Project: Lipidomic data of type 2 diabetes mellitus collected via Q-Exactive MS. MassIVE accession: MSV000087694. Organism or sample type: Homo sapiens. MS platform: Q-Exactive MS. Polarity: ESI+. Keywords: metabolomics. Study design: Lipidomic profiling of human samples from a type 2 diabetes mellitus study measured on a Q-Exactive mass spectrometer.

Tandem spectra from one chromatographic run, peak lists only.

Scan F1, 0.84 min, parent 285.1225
mz,intensity
222.9183,15
220.0319,13
193.0035,25
150.9552,29
116.9682,100
92.0249,15
92.0198,13
80.9485,20
71.0863,13
61.0397,12

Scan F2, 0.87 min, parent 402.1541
mz,intensity
402.1540,17
375.1507,6
374.1471,100
359.1343,3
349.7161,3
331.1283,3
324.7964,3
316.1041,3
285.0045,3
267.0739,5
262.0837,3
257.0903,5
241.0952,17
229.0958,5
216.0625,10
212.0677,6
200.0673,3
198.0529,6
188.0669,3
173.0212,13
105.0702,5
92.0245,3
92.0195,7
89.0600,4
84.0689,4
83.0609,14
70.0534,19
69.0455,6

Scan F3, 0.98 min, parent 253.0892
mz,intensity
211.0304,2
195.0361,52
168.9840,17
132.9628,8
116.9682,47
108.9268,24
92.0193,2
59.0612,100

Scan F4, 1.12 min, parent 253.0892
mz,intensity
195.0361,43
168.9839,18
150.9560,4
132.9629,8
126.9379,4
116.9682,45
108.9268,22
59.0612,100

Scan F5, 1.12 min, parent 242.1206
mz,intensity
242.1203,100
214.0883,2
196.0783,3
116.9858,5
106.0654,37
98.9757,12
92.9918,2
92.0203,6
90.9772,3
85.9364,2

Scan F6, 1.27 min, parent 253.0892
mz,intensity
195.0360,52
193.0030,4
168.9840,16
150.9561,4
132.9630,6
126.9371,4
116.9682,45
108.9268,26
92.0220,3
59.0612,100

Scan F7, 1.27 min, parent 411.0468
mz,intensity
220.2340,3
217.0180,100
120.9318,3
102.0685,3
100.9925,3
92.0213,11
59.0611,18

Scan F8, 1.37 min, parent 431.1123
mz,intensity
383.8485,4
237.0833,60
222.0836,3
195.0357,82
134.9784,7
120.9434,3
116.9682,100
92.0238,4
90.9769,4
85.0654,3
60.0816,4

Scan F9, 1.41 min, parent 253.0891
mz,intensity
195.0361,40
193.0041,2
168.9837,18
150.9559,5
132.9628,6
126.9370,5
116.9682,51
108.9268,28
59.0612,100

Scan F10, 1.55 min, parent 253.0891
mz,intensity
195.0360,40
193.0020,2
168.9840,13
150.9558,2
132.9629,8
116.9682,51
108.9269,21
104.1074,11
59.0612,100

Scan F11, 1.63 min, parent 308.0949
mz,intensity
198.0315,7
196.0396,3
195.0361,100
169.0051,3
152.9888,2
152.0261,4
134.9786,3
116.9682,74
114.0664,21
58.0659,4

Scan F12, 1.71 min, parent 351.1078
mz,intensity
334.2131,36
325.6654,2
324.1501,11
292.2019,13
285.7552,2
237.0493,26
209.9780,2
205.0248,2
202.2573,2
197.0560,2
179.0983,2
140.1434,3
136.0481,22
123.0247,2
104.1072,3
92.0202,6
60.0816,4
60.0563,14
59.0612,100
58.0659,12

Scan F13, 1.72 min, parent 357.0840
mz,intensity
357.0833,2
339.2372,3
316.0410,3
315.0367,19
302.0245,2
301.0210,100
283.0102,5
268.9936,3
237.0495,64
223.0332,3
219.0391,3
205.0235,3
140.1434,4
118.9868,4
103.0757,3
89.0603,6
59.0499,5
58.0659,6

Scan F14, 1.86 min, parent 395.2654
mz,intensity
395.2648,12
351.2101,8
350.2071,100
319.1846,5
318.1809,50
275.1753,3
244.1080,2
235.1072,4
234.1240,5
58.0659,3
57.0707,9

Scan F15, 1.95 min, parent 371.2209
mz,intensity
371.2179,7
353.2523,5
329.0066,4
327.1658,8
326.1625,100
268.9489,2
252.0896,5
243.0887,9
242.1053,6
195.0360,39
145.1221,2
116.9681,32
106.0734,3
105.0689,5
101.0952,3
89.0590,11
59.0489,3
57.0728,2
57.0698,9

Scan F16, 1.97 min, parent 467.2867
mz,intensity
451.2628,10
450.2596,85
374.2434,14
367.2044,5
366.2020,85
348.1917,4
283.1481,4
282.1446,100
264.1336,4
250.1177,6
199.0721,2
181.0612,5
133.0863,3
89.0602,9
87.0445,3
57.0707,43
50.0292,3

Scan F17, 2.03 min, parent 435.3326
mz,intensity
435.3322,5
377.2622,2
376.2590,100
302.1859,10
293.1856,5
292.2015,6
275.1753,2
209.1282,5
60.0816,4
59.0612,15
57.0707,5

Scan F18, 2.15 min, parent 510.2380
mz,intensity
510.2383,25
466.1825,10
465.1797,100
433.1535,36
409.1174,7
387.1928,22
377.0908,16
376.2596,3
369.1818,5
332.1332,3
331.1300,48
321.0288,5
313.1196,3
275.0672,5
231.0776,4
227.0461,4
181.0257,9
175.0153,20
165.0311,5
147.0202,7
133.0857,3
117.0084,15
101.0584,3
97.0749,3
89.0586,10
83.0482,11
59.0487,3
57.0695,4

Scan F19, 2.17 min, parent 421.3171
mz,intensity
421.3164,21
394.2698,2
377.2620,11
376.2591,100
302.1857,9
293.1863,4
292.2021,5
209.1285,4
57.0714,3

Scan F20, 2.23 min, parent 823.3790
mz,intensity
438.1960,12
437.1930,100
409.1741,11
303.1201,2
133.0858,4
89.0602,12
87.0445,2
59.0500,8

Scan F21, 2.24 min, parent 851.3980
mz,intensity
438.1967,9
437.1931,100
303.1197,2
159.1378,5
133.0859,4
103.0757,5
101.0966,3
89.0602,15
87.0446,3
59.0499,15

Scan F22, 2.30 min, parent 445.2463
mz,intensity
387.1932,8
331.1296,9
175.0152,5
149.0961,3
135.0807,2
133.1013,3
119.0857,13
83.0498,3
60.0816,11
59.0612,100

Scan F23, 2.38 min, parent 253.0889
mz,intensity
237.1123,10
221.1540,3
211.0313,3
197.0818,7
195.1015,51
195.0360,46
193.1588,2
180.1016,8
168.9841,25
150.9734,2
133.1008,2
132.9630,14
126.9372,7
121.1013,2
116.9682,55
108.9268,33
95.0860,6
83.0862,2
69.0706,3
59.0612,100

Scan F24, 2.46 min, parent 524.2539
mz,intensity
452.1675,8
451.1639,100
433.1533,13
395.1014,22
387.1924,15
377.0906,11
339.0388,3
332.1330,3
331.1299,35
321.0284,4
313.1197,3
275.0677,7
231.0772,5
227.0459,2
181.0253,3
175.0152,15
165.0309,11
147.0205,4
135.0209,3
117.0102,8
83.0496,12
59.0500,3
57.0707,3

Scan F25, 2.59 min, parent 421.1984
mz,intensity
421.1989,100
405.1593,4
376.2588,29
349.0971,4
302.1880,2
295.0757,1
293.0347,1
292.2032,1
225.1080,1
212.2669,1
124.9946,1
85.0288,5
60.0816,3
59.0612,1
57.0707,2

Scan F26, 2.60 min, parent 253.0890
mz,intensity
195.0360,44
168.9838,17
150.9555,5
134.0685,6
133.0646,5
132.9629,5
126.9373,2
116.9681,42
108.9267,21
95.0858,4
59.0612,100

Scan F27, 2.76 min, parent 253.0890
mz,intensity
195.0361,38
168.9838,12
150.9556,3
132.9629,7
126.9375,5
116.9681,47
108.9268,21
92.0188,3
59.0612,100

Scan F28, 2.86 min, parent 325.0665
mz,intensity
325.0662,24
223.1327,12
215.0475,20
214.0441,100
213.0506,5
212.0472,14
187.0529,15
186.0492,93
186.0215,5
185.0549,4
185.0177,29
184.0523,14
183.0206,4
158.0262,5
157.0227,35
156.0398,2
155.0261,10
154.0231,35
152.0257,4
149.0601,3
127.0123,7

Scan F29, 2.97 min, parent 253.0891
mz,intensity
221.1172,4
195.0361,44
193.1224,2
168.9840,17
150.9552,2
132.9632,7
126.9373,3
116.9682,50
108.9268,24
95.0862,2
92.0200,7
59.0612,100

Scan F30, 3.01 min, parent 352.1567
mz,intensity
352.1562,9
325.1545,4
324.1507,100
281.1322,20
280.1261,3
266.1084,9
253.1131,10
239.0972,3
236.2379,4
212.0871,15
191.0979,10
179.0973,5
162.0715,9
150.0711,5
148.0557,8
138.0713,10
123.0240,18
118.0652,4
109.1014,3
109.0452,13
105.0702,11
95.0862,3
92.0251,4
92.0189,11
83.0611,4
81.0705,3
70.0533,4
58.0659,8
